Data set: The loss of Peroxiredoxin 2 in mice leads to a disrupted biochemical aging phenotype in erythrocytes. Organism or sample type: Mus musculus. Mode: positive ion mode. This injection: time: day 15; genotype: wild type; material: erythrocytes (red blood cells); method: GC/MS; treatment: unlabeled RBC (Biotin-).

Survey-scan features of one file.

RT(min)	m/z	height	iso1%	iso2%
5.98	187.6	9.0e4	-	-
5.98	79.1	9.0e4	-	-
5.99	66.0	2.8e5	-	-
5.99	72.3	2.8e5	-	-
5.99	74.1	2.4e5	-	-
5.99	188.3	2.0e5	-	-
5.99	87.2	1.6e5	-	-
5.99	130.2	1.6e5	-	-
5.99	100.0	1.3e5	-	-
5.99	131.1	1.3e5	-	-
5.99	99.1	1.2e5	-	-
5.99	133.1	8.8e4	-	-
5.99	71.2	8.2e4	-	-
5.99	132.0	7.1e4	-	-
5.99	205.2	6.7e4	-	-
5.99	57.1	6.4e4	-	-
5.99	145.2	9.3e4	-	-
5.99	132.8	7.8e4	-	-
6.00	120.1	7.5e4	-	-
6.00	170.6	8.5e4	-	-
6.00	223.2	7.4e4	-	-
6.01	56.1	1.3e5	-	-
6.01	114.1	1.2e5	-	-
6.01	74.7	1.1e5	-	-
6.01	209.2	1.0e5	-	-
6.01	112.0	8.2e4	-	-
6.01	125.8	7.1e4	-	-
6.01	55.1	6.4e4	-	-
6.01	58.2	9.9e4	-	-
6.01	198.0	6.6e4	-	-
6.03	191.1	1.9e5	-	-
6.03	123.1	7.4e4	-	-
6.04	192.2	3.1e5	-	-
6.04	134.9	7.8e4	-	-
6.04	162.9	7.7e4	-	-
6.04	135.2	1.7e5	-	-
6.04	237.1	9.8e4	-	-
6.04	193.1	9.0e4	-	-
6.04	105.1	8.8e4	11	-
6.04	179.4	8.8e4	-	-
6.04	178.9	1.1e5	20	16
6.04	163.2	8.1e4	-	-
6.04	51.2	8.0e4	-	-
6.05	84.1	1.7e5	-	-
6.06	86.2	2.1e5	-	-
6.06	206.6	2.3e5	-	-
6.06	85.8	7.0e4	-	-
6.07	237.2	9.1e4	-	-
6.08	241.0	6.6e4	-	-
6.09	146.4	1.4e5	-	-
6.09	57.2	6.2e4	-	-
6.09	188.1	8.1e4	-	-
6.09	193.2	7.8e4	-	-
6.09	191.1	1.6e5	-	-
6.10	206.2	9.4e4	-	-
6.10	95.9	6.2e4	-	-
6.11	69.5	6.9e4	-	-
6.13	216.2	1.2e5	19	-
6.13	58.2	1.0e5	-	-
6.14	128.2	9.9e4	-	-
6.14	115.2	1.6e5	-	-
6.14	127.8	1.2e5	-	-
6.14	70.1	1.1e5	-	-
6.14	114.1	8.9e4	-	-
6.15	143.2	8.7e4	-	-
6.15	96.3	8.5e4	-	-
6.16	201.2	3.2e5	14	-
6.16	117.0	2.3e5	-	-
6.16	129.1	1.5e5	-	-
6.17	174.3	8.7e4	-	-
6.18	220.8	6.1e4	-	-
6.19	282.2	3.1e5	-	-
6.19	99.8	9.6e4	-	-
6.19	188.2	1.5e5	-	-
6.19	219.6	1.0e5	-	-
6.19	238.6	6.4e4	-	-
6.19	112.1	1.9e5	-	-
6.19	289.9	1.8e5	-	-
6.19	150.2	1.7e5	-	-
6.19	106.1	1.6e5	-	-
6.19	287.1	1.6e5	-	-
6.19	66.1	1.4e5	-	-
6.19	198.1	1.0e5	-	-
6.19	86.3	9.6e4	-	-
6.19	84.1	9.5e4	-	-
6.19	251.7	8.4e4	-	-
6.19	98.1	8.4e4	-	-
6.19	127.8	8.1e4	-	-
6.19	95.5	7.1e4	-	-
6.19	306.9	6.1e4	-	-
6.20	123.0	3.3e5	14	15
6.20	180.1	3.2e5	-	-
6.20	104.1	3.2e5	-	-
6.20	87.1	3.2e5	-	-
6.20	255.0	3.1e5	29	15
6.20	107.0	3.1e5	15	-
6.20	178.0	2.9e5	-	-
6.20	176.1	2.8e5	-	-
6.20	56.1	2.8e5	-	-
6.20	90.0	2.7e5	-	-
6.20	311.0	2.5e5	-	-
6.20	197.1	2.5e5	-	-
6.20	279.8	2.4e5	-	-
6.20	60.1	2.4e5	-	-
6.20	126.2	2.3e5	-	-
6.20	290.6	2.2e5	-	-
6.20	268.1	2.2e5	-	-
6.20	187.4	2.2e5	-	-
6.20	291.5	2.2e5	-	-
6.20	203.2	2.0e5	-	-
6.20	79.1	1.7e5	12	-
6.20	163.9	1.7e5	-	-
6.20	175.1	1.4e5	-	-
6.20	129.0	1.4e5	-	-
6.20	63.1	1.4e5	-	-
6.20	279.1	1.2e5	-	-
6.20	51.1	1.2e5	-	-
6.20	220.1	1.2e5	-	-
6.20	101.0	1.1e5	-	-
6.20	109.0	1.1e5	-	-
6.20	308.7	1.1e5	-	-
6.20	239.1	1.1e5	-	-
6.20	88.2	1.0e5	-	-
6.20	276.9	1.0e5	-	-
6.20	64.3	8.6e4	-	-
6.20	159.1	8.2e4	-	-
6.20	81.0	7.7e4	-	-
6.20	62.1	7.1e4	-	-
6.20	109.8	7.0e4	-	-
6.20	306.1	6.9e4	-	-
6.20	307.9	6.5e4	-	-
6.20	97.1	6.3e4	-	-
6.20	201.4	6.2e4	-	-
6.20	50.2	6.1e4	-	-
6.20	204.1	2.7e5	-	-
6.20	85.1	2.4e5	-	-
6.20	102.1	2.2e5	-	-
6.20	114.1	2.2e5	-	-
6.20	113.1	2.1e5	-	-
6.20	122.1	1.9e5	-	-
6.20	309.8	1.7e5	-	-
6.20	143.2	1.4e5	-	-
6.20	96.1	1.4e5	-	-
6.20	202.5	1.4e5	-	-
6.20	287.8	1.1e5	-	-
6.20	52.1	1.1e5	-	-
6.20	101.3	9.9e4	-	-
6.20	278.2	9.8e4	-	-
6.20	53.0	9.1e4	-	-
6.20	229.1	8.8e4	-	-
6.20	307.6	8.0e4	-	-
6.20	144.1	8.0e4	-	-
6.20	199.6	6.6e4	-	-
6.21	158.1	2.1e5	-	-
6.21	218.2	6.5e4	-	-
6.22	68.2	7.9e4	-	-
6.22	99.1	2.1e5	-	-
6.22	83.3	6.2e4	-	-
6.23	128.1	2.4e5	-	-
6.23	126.4	1.9e5	-	-
6.23	160.0	1.6e5	-	-
6.23	160.5	1.2e5	-	-
6.23	54.1	1.1e5	-	-
6.23	280.8	7.6e4	-	-
6.23	100.2	1.6e5	-	-
6.23	82.1	7.6e4	-	-
6.24	169.3	6.4e4	-	-
6.25	206.6	2.9e5	-	-
6.25	58.7	8.3e4	-	-
6.25	211.5	7.7e4	-	-
6.25	197.2	1.7e5	14	-
6.26	146.5	6.8e4	-	-
6.26	148.1	1.2e5	-	-
6.29	148.3	9.4e4	-	-
6.30	126.3	1.1e5	-	-
6.31	110.1	1.1e5	-	-
6.31	206.3	7.4e4	-	-
6.31	96.0	6.4e4	-	-
6.32	120.0	7.4e4	-	-
6.32	146.3	1.0e5	-	-
6.32	86.2	7.3e4	-	-
6.33	189.2	2.1e5	-	-
6.33	133.1	1.6e5	-	-
6.33	191.1	1.4e5	-	-
6.33	221.2	1.3e5	25	21
6.33	149.0	1.1e5	-	-
6.33	188.2	1.0e5	-	-
6.33	193.2	8.9e4	-	-
6.33	263.1	8.5e4	-	-
6.33	114.0	6.6e4	-	-
6.33	192.2	1.0e5	-	-
6.34	146.5	1.8e5	-	-
6.34	66.0	6.5e4	-	-
6.36	169.1	1.5e5	-	-
6.36	77.3	1.2e5	-	-
6.36	57.2	8.5e4	-	-
6.37	148.4	8.2e4	-	-
6.37	132.8	9.1e4	-	-
6.40	120.2	9.7e4	-	-
6.40	298.7	9.2e4	-	-
